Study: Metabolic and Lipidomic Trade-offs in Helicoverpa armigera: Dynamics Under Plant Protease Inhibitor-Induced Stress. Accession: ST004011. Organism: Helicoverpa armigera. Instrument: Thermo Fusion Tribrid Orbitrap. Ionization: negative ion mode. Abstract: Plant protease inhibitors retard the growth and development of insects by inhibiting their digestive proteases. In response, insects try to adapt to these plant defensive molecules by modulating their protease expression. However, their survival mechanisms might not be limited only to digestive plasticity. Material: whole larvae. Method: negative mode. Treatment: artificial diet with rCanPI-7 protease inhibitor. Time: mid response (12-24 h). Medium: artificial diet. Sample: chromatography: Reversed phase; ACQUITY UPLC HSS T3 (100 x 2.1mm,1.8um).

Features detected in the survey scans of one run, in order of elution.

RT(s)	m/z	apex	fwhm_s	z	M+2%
245	581.3699	3.5e4	16	1	-
247	519.2523	7.3e4	19	1	35
247	360.7148	2.4e4	96	-	-
247	437.3274	1.1e4	28	-	-
247	356.2807	1.0e4	18	-	-
247	372.9017	1.0e4	142	-	-
249	351.1271	1.2e4	11	-	-
254	466.2942	5.3e4	14	1	-
254	583.3429	2.0e4	19	1	-
254	573.3142	1.1e4	14	-	-
256	580.3626	2.1e4	15	-	-
256	492.3098	1.4e4	34	-	-
256	608.3272	1.2e4	48	-	-
260	312.2546	2.7e4	15	-	-
260	453.1959	2.7e4	20	-	-
260	473.2829	2.7e4	33	-	-
260	508.8768	2.2e4	115	-	-
260	541.2052	1.7e4	15	-	-
260	543.2023	1.3e4	23	-	-
261	462.2994	6.1e4	23	1	-
261	498.1928	5.5e4	18	1	-
261	436.1925	4.0e4	20	1	-
261	595.3198	1.8e4	22	-	-
261	488.1637	1.8e4	20	-	-
261	839.5603	1.4e4	16	1	-
261	452.8722	1.0e4	121	-	-
261	469.1902	9.2e3	15	-	-
263	452.1875	2.7e4	20	-	-
263	566.1802	1.9e4	16	-	-
263	283.2281	1.0e4	28	-	-
264	394.8911	3.8e4	195	-	-
264	409.2752	1.5e4	13	-	-
266	395.2592	2.4e4	14	1	-
268	471.3482	3.8e4	13	1	-
268	301.2174	2.5e4	15	-	-
268	464.3149	2.4e4	16	1	-
268	384.8625	9.3e3	115	-	-
269	734.8299	1.7e4	51	-	-
269	712.8396	1.6e4	33	-	-
269	802.8176	1.2e4	44	-	-
269	655.4219	1.1e4	11	-	-
271	576.8645	2.4e4	110	-	-
271	725.4278	1.5e4	13	1	-
271	780.8269	1.2e4	29	-	-
271	621.4013	1.1e4	16	-	-
272	410.2734	2.8e4	18	1	-
272	666.8424	2.4e4	106	-	-
272	435.8943	1.0e4	57	-	-
272	520.8384	9.5e3	85	-	-
274	644.8521	2.2e4	58	-	-
274	489.3070	1.4e4	15	-	-
274	382.2965	1.3e4	12	-	-
276	773.4489	6.3e4	15	1	16
276	727.4435	3.4e4	15	1	-
276	710.3739	2.0e4	15	1	-
276	390.3016	2.0e4	13	-	-
276	533.3269	1.6e4	13	-	-
276	428.9618	1.0e4	92	-	-
278	598.8548	2.8e4	169	-	-
278	763.4199	2.3e4	15	1	28
278	444.3122	1.4e4	15	-	-
278	600.8538	1.4e4	55	-	-
278	300.9023	1.3e4	154	-	-
278	887.4259	1.1e4	10	-	-
279	362.7146	2.3e4	110	-	-
281	422.1405	7.2e4	16	1	-
281	406.1455	3.1e4	19	-	-
281	393.1375	1.3e4	8	-	-
281	403.1457	9.8e3	10	-	-
282	609.4014	9.9e3	17	-	-
284	338.2702	9.2e4	12	1	-
284	378.1510	2.4e4	17	-	-
284	334.2520	2.3e4	10	-	-
284	874.5462	1.7e4	33	-	-
284	344.2807	1.4e4	12	-	-
284	717.5070	1.4e4	21	-	-
286	611.2999	8.0e4	12	1	29
286	638.3191	2.2e4	14	1	-
286	735.3064	1.2e4	11	1	-
288	858.5518	3.0e4	35	1	-
288	689.3163	2.8e4	14	1	-
289	704.3368	7.5e4	16	1	-
289	840.3127	2.8e4	16	1	-
289	908.3004	2.1e4	18	1	-
289	694.3092	1.4e4	11	-	-
289	558.3341	1.4e4	16	-	-
289	626.3217	1.4e4	14	-	-
289	875.5494	1.0e4	38	-	-
289	340.2858	1.0e4	21	-	-
289	766.3090	9.3e3	14	-	-
291	772.3255	5.0e4	14	-	-
291	719.5228	3.7e4	35	1	-
291	830.2842	1.1e4	14	-	-
291	762.2964	1.0e4	11	-	-
293	837.4032	3.3e4	16	1	-
293	856.5359	2.8e4	30	1	-
293	854.5202	1.4e4	30	1	-
295	771.4221	4.2e4	18	1	-
295	759.3870	3.1e4	18	-	-
295	745.4545	2.6e4	20	1	-
295	543.1783	1.5e4	25	-	-
295	611.1660	1.4e4	20	-	-
295	299.2230	1.1e4	27	-	-
297	927.6583	3.6e4	16	1	-
297	1141.7132	2.9e4	14	1	-
297	739.4550	2.2e4	14	1	-
297	326.2704	1.5e4	18	-	-
297	714.4055	1.3e4	18	1	-
297	655.3900	1.3e4	16	-	-
297	768.4832	1.2e4	34	-	-
297	752.4391	9.7e3	14	-	-
298	339.2155	7.2e4	25	1	-
298	949.6060	3.3e4	14	1	-
298	701.4647	2.8e4	14	-	-
298	637.4332	2.5e4	48	1	-
298	725.4399	2.4e4	18	1	-
298	440.8893	2.4e4	96	-	-
298	475.1907	2.2e4	25	-	-
298	813.4116	2.1e4	18	1	-
298	793.2808	1.2e4	12	-	-
298	506.8617	1.1e4	89	-	-
298	384.8846	1.1e4	71	-	-
298	626.3458	9.4e3	12	-	-
300	698.2882	8.2e4	12	1	-
300	671.2688	6.9e4	12	1	36
300	723.4100	5.3e4	20	1	-
300	559.3431	4.2e4	14	1	-
300	603.4275	1.5e4	128	-	-
300	760.3905	1.3e4	18	-	-
300	676.3282	1.2e4	18	-	-
300	737.3472	1.2e4	14	-	-
300	677.4047	1.0e4	14	-	-
300	482.1232	9.6e3	18	-	-
300	784.4293	9.6e3	11	-	-
302	372.1249	9.2e4	21	1	-
302	439.2837	7.0e4	9	1	32
302	653.4284	6.6e4	16	1	-
302	328.1353	5.5e4	21	1	-
302	538.3339	4.6e4	14	1	-
302	361.1636	4.0e4	20	1	-
302	471.2428	3.7e4	20	1	-
302	462.8793	2.9e4	167	-	-
302	353.1303	2.8e4	18	-	-
302	795.4371	2.8e4	14	1	-
302	343.1221	2.8e4	14	-	-
302	407.2031	2.8e4	25	-	-
302	763.2043	2.6e4	14	1	-
302	553.2710	2.4e4	21	1	-
302	325.1328	2.2e4	14	-	-
302	779.4515	2.1e4	18	1	-
302	643.3996	1.9e4	14	1	-
302	884.6354	1.6e4	7	-	-
302	775.3068	1.6e4	9	-	-
302	549.3143	1.5e4	14	-	-
302	346.1011	1.5e4	16	-	-
302	883.6320	1.5e4	12	-	-
302	395.1147	1.5e4	11	-	-
302	754.3400	1.4e4	14	1	-
302	461.3125	1.3e4	16	-	-
302	963.4266	1.2e4	12	-	-
302	770.4989	1.2e4	49	-	-
302	735.3492	1.2e4	12	-	-
302	547.2986	1.1e4	12	-	-
302	489.2783	1.1e4	32	-	-
302	798.4444	1.1e4	11	-	-
302	738.3464	9.9e3	18	-	-
302	482.9577	9.5e3	50	-	-
304	283.2645	3.4e4	20	-	-
304	356.1300	3.0e4	29	-	-
304	446.2895	2.2e4	9	-	-
304	328.1269	2.0e4	18	-	-
304	608.3402	1.9e4	14	-	-
304	227.2018	1.7e4	20	-	-
304	479.3108	1.4e4	14	-	-
304	509.3313	1.3e4	14	-	-
304	563.2903	1.2e4	11	-	-
304	433.3328	1.2e4	18	-	-
304	414.1356	1.1e4	16	-	-
304	311.2021	1.1e4	23	-	-
304	788.5101	1.0e4	29	-	-
306	594.3786	6.1e4	14	1	-
306	623.4544	4.0e4	43	1	-
306	504.8649	3.3e4	106	-	-
306	436.8773	2.8e4	108	-	-
306	481.3001	1.9e4	9	-	-
306	327.2908	1.9e4	18	-	-
306	439.8887	1.8e4	65	-	-
306	498.9160	1.8e4	192	3	-
306	393.8940	1.8e4	186	-	-
306	398.8868	1.4e4	165	-	-
306	304.9141	1.1e4	106	-	-
307	530.8670	3.1e4	179	-	-
307	464.8788	1.8e4	192	-	-
307	285.2438	1.5e4	18	-	-
307	481.2636	1.1e4	7	-	-
309	370.2965	4.7e4	14	-	-
309	360.2678	3.7e4	16	1	34
309	368.8898	2.6e4	112	-	-
309	370.8869	1.0e4	83	-	-
311	366.3016	1.3e4	14	-	-
313	616.2851	6.0e4	16	1	-
313	684.2727	3.8e4	18	1	-
313	752.2602	2.8e4	20	1	-
313	820.2478	2.0e4	18	1	-
313	888.2352	1.8e4	16	-	-
313	956.2229	1.2e4	18	-	-
313	419.3017	1.1e4	11	-	-
313	538.2690	9.6e3	18	-	-
314	548.2976	8.6e4	16	1	-
314	640.3712	3.7e4	11	1	-
314	840.3126	3.4e4	16	-	-
314	352.2859	2.9e4	14	1	-
314	908.3000	2.1e4	18	1	-
314	976.2873	1.6e4	20	1	-
314	737.3585	1.4e4	11	-	-
314	626.3214	1.1e4	16	-	-
316	704.3377	6.5e4	16	1	-
316	772.3253	5.0e4	14	1	-
316	691.3694	4.4e4	16	1	-
316	558.3340	1.4e4	16	-	-
316	694.3092	1.2e4	16	-	-
316	1044.2746	1.1e4	16	-	-
316	1112.2627	1.1e4	14	-	-
316	759.3559	1.0e4	14	-	-
320	365.2466	5.2e4	16	-	-
320	365.2312	2.5e4	27	1	-
320	474.1928	1.9e4	16	-	-
320	367.2436	1.8e4	16	-	-
320	412.1926	1.5e4	28	-	-
320	494.2892	1.3e4	12	-	-
320	428.1874	1.2e4	14	-	-
320	762.2964	9.3e3	14	-	-
322	624.3700	1.8e4	12	-	-
322	629.3848	1.5e4	11	-	-
322	433.2187	1.1e4	25	-	-
322	360.9744	1.1e4	41	-	-
323	667.2657	6.2e4	16	1	-
323	572.8525	2.8e4	105	-	-
323	653.3464	2.6e4	14	1	-
323	261.1346	1.8e4	397	-	-
323	662.8299	1.2e4	32	-	-
323	277.1226	1.2e4	12	-	-
325	506.3256	5.2e4	18	1	-
325	508.3413	3.3e4	14	-	-
325	697.3416	1.2e4	12	-	-
325	438.8744	1.0e4	106	-	-
325	448.8602	9.5e3	103	-	-
327	523.2740	5.9e4	12	1	-
327	469.9133	2.1e4	96	-	-
327	296.8904	1.3e4	77	-	-
327	502.8500	1.2e4	46	-	-
327	704.8163	1.2e4	36	-	-
327	609.3698	1.0e4	9	-	-
329	353.1428	2.4e4	21	-	-
329	265.9509	1.2e4	82	-	-
329	434.8625	1.1e4	52	-	-
329	574.8493	9.6e3	105	-	-
329	486.3076	9.4e3	28	-	-
329	435.8944	9.3e3	36	-	-
330	537.9010	2.1e4	45	-	-
330	695.4164	1.9e4	16	1	-
330	636.8285	1.6e4	36	-	-
330	398.1405	1.5e4	14	-	-
330	634.8914	1.2e4	53	-	-
330	443.8978	9.2e3	73	-	-
332	409.2963	4.4e4	16	1	-
332	432.8655	1.7e4	87	-	-
332	566.9035	1.6e4	156	-	-
332	496.9495	1.1e4	39	-	-
332	638.8249	9.4e3	41	-	-
334	646.8573	5.4e4	48	1	-
334	786.8440	3.3e4	39	-	-
334	568.8409	1.8e4	82	-	-
334	467.2655	1.7e4	16	-	-
334	531.2767	1.3e4	27	-	-
334	366.2500	1.1e4	34	-	-
334	730.8172	1.1e4	53	-	-
336	718.8565	5.1e4	48	1	-
336	429.1954	3.5e4	20	1	-
336	743.4386	3.1e4	12	1	-
336	708.8275	2.1e4	94	-	-
336	697.4328	1.3e4	12	-	-
336	690.7811	1.2e4	178	-	-
336	668.8418	1.1e4	36	-	-
336	733.4095	1.1e4	9	-	-
336	570.8374	1.0e4	82	-	-
338	375.2754	9.2e4	20	1	-
338	724.8734	8.2e4	36	-	-
338	650.8690	8.0e4	98	1	-
338	714.8447	3.8e4	48	-	-
338	672.8599	3.6e4	50	-	-
338	554.8059	2.6e4	112	-	-
338	640.8401	2.3e4	99	-	-
338	253.2175	1.9e4	21	-	-
338	854.8314	1.9e4	27	-	-
338	532.8664	1.7e4	190	-	-
338	850.8197	1.6e4	23	-	-
338	776.8153	1.6e4	90	-	-
338	716.8414	1.4e4	43	-	-
338	353.3063	1.2e4	27	-	-
338	844.8031	9.8e3	27	-	-
339	792.8609	4.3e4	28	-	-
339	512.3598	3.0e4	18	-	-
339	495.3155	3.0e4	23	1	-
339	782.8322	2.9e4	30	-	-
339	860.8485	2.1e4	21	-	-
339	808.8349	1.2e4	48	-	-
339	502.3310	9.8e3	18	-	-
339	928.8358	9.3e3	30	-	-
341	500.2084	3.3e4	20	1	-
341	460.3051	2.4e4	21	-	-
341	587.3001	2.2e4	18	1	30
341	394.3237	1.5e4	18	-	-
341	605.8887	1.3e4	46	-	-
341	876.5615	9.2e3	64	-	-
343	568.1960	1.8e4	14	-	-
343	490.1796	1.3e4	16	-	-
343	758.7686	1.2e4	53	-	-
343	528.2925	1.2e4	20	-	-
343	989.2722	1.1e4	12	-	-
343	665.3168	1.1e4	9	-	-
343	1057.2593	1.1e4	9	-	-
343	725.8766	1.1e4	32	-	-
343	564.9372	9.6e3	36	-	-
343	596.2800	9.3e3	12	-	-
345	649.3343	5.8e4	14	1	-
345	717.3219	3.6e4	14	1	-
345	785.3096	3.2e4	14	1	-
345	853.2967	2.4e4	14	1	-
345	639.3056	1.5e4	9	-	-
346	455.2115	3.6e4	20	1	-
346	921.2843	1.7e4	14	1	-
346	351.2543	9.7e3	27	-	-
348	260.8739	3.4e4	165	-	-
348	454.2032	3.0e4	16	-	-
348	257.0520	9.4e3	37	-	-
350	395.1533	4.0e4	32	1	-
350	285.2437	3.2e4	20	1	-
350	643.4200	2.9e4	36	1	-
350	458.8890	2.8e4	76	-	-
350	254.9266	2.7e4	55	-	-
350	328.8612	2.1e4	55	-	-
350	526.8766	2.1e4	114	-	-
350	474.2863	2.1e4	39	-	-
350	523.3645	2.1e4	16	1	-
350	412.2895	2.0e4	14	-	-
350	282.8558	1.7e4	122	-	-
350	606.1367	1.3e4	23	-	-
350	749.1291	1.3e4	16	-	-
350	594.8545	1.1e4	39	-	-
350	817.1167	1.1e4	23	-	-
350	891.1210	1.1e4	16	-	-
350	461.3084	1.0e4	12	-	-
350	779.3952	1.0e4	36	-	-
350	451.3435	9.2e3	39	-	-
352	265.1482	7.8e4	14	1	-
352	559.4738	7.0e4	9	1	-
352	536.8847	6.9e4	167	1	-
352	721.5385	6.8e4	30	1	15
352	457.1132	6.8e4	14	1	35
352	347.2206	5.5e4	18	1	-
352	604.8723	5.3e4	204	-	-
352	466.1668	5.3e4	16	1	-
352	309.1708	5.0e4	53	1	71
352	299.9193	3.9e4	11	-	-
352	454.1139	3.9e4	14	-	-
352	455.1128	3.7e4	14	-	-
352	451.1148	3.7e4	14	1	60
352	377.1641	3.6e4	20	1	-
352	390.9016	3.5e4	118	-	-
352	396.8912	3.4e4	139	-	-
352	325.1845	3.3e4	18	-	-
352	609.5106	3.3e4	9	1	-
352	609.4747	3.3e4	37	1	-
352	332.9220	3.0e4	64	-	-
352	329.1527	2.9e4	16	-	-
352	339.2004	2.6e4	23	-	-
352	509.3314	2.4e4	13	-	-
352	507.3156	2.3e4	13	-	-
352	390.8923	2.3e4	43	-	-
352	695.5226	2.2e4	16	1	-
352	485.2586	1.9e4	16	1	-
352	715.3711	1.9e4	16	1	-
352	328.9038	1.8e4	78	-	-
352	707.4753	1.8e4	20	1	-
352	328.1687	1.8e4	16	-	-
352	687.1585	1.7e4	21	-	-
352	622.7934	1.7e4	167	-	-
352	428.2940	1.7e4	7	-	-
352	543.3005	1.6e4	11	-	-
352	231.9318	1.6e4	9	-	-
352	581.4559	1.6e4	11	-	-
352	294.9537	1.5e4	199	-	-
352	619.1710	1.5e4	18	-	-
352	415.2082	1.4e4	20	-	-
352	414.1274	1.3e4	18	-	-
352	470.1613	1.2e4	13	-	-
352	481.3540	1.2e4	18	-	-
352	297.1531	1.1e4	18	-	-
352	755.4385	1.1e4	11	-	-
